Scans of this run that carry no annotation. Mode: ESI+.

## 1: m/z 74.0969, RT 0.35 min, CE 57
53.0550 2
53.5002 2
55.3055 3
74.0970 100

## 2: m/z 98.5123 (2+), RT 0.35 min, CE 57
55.9350 36
56.9428 100
57.9355 13
65.3803 4
67.0383 5
69.7030 5
72.9377 81
73.9381 5
87.0046 25
90.9483 20
113.9641 18
122.6632 5
126.8226 5
131.9747 11

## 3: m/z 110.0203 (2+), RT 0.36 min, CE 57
58.0133 8
72.5488 6
72.9375 16
75.2287 7
81.6882 7
87.0045 100
90.9483 11
96.0095 11
97.1085 7
113.9637 42
131.9747 28

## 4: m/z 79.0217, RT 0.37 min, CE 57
61.0113 24
62.0191 7
62.9905 4
63.9983 100
79.0217 96

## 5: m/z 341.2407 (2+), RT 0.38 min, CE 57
86.0968 7
91.0546 8
106.0654 7
117.0576 5
118.0654 12
130.0652 11
131.0733 5
144.0809 9
146.0964 10
158.0966 5
161.0233 5
162.1278 32
172.1120 12
174.1279 17
206.0817 6
218.1358 26
230.1903 100
231.1936 7
260.6804 13
341.2406 40
452.2910 12
520.3525 8

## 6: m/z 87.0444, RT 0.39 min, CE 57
87.0445 100

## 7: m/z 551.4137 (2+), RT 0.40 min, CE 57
81.0703 40
83.0859 21
85.1016 34
88.9686 22
90.9480 39
95.0858 60
97.1016 22
109.1014 22
146.9741 30
164.9846 88
230.1902 55
239.2364 22
267.2677 32
313.2736 53
341.3050 100
357.2081 41
375.2188 24
385.2018 20
413.2341 44
431.2431 35
487.2738 24
505.2823 26

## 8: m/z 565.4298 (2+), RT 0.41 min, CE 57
81.0705 28
83.0862 23
90.9484 20
95.0860 52
97.1012 22
146.9738 23
164.9844 50
180.8883 31
253.1455 18
267.2678 40
282.2800 31
310.3102 47
341.3045 100
357.2108 34
375.2229 26
386.2026 26
399.7199 22
400.2220 31
413.2350 44
431.2475 28
505.2838 36
697.5030 23

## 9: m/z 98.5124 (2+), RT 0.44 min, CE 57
55.9349 37
56.9428 100
70.0655 10
72.9376 99
87.0044 38
90.9478 27
107.7637 10
108.9585 13
113.9640 23
127.3804 9
131.9741 10

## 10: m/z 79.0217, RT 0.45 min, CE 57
61.0112 23
62.0190 7
62.9905 4
63.9983 100
79.0217 97

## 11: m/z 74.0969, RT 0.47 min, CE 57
56.0501 3
57.0341 1
57.0704 2
74.0969 100

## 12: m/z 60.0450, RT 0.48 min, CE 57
60.0450 100
60.0814 1

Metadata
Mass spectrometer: Thermo Q Exactive HF hybrid Orbitrap
Run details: treatment: Repaglinide; medium: Brain Heart Infusion; material: bacterial growth medium; run type: medium control; dose: 20 µM
Study: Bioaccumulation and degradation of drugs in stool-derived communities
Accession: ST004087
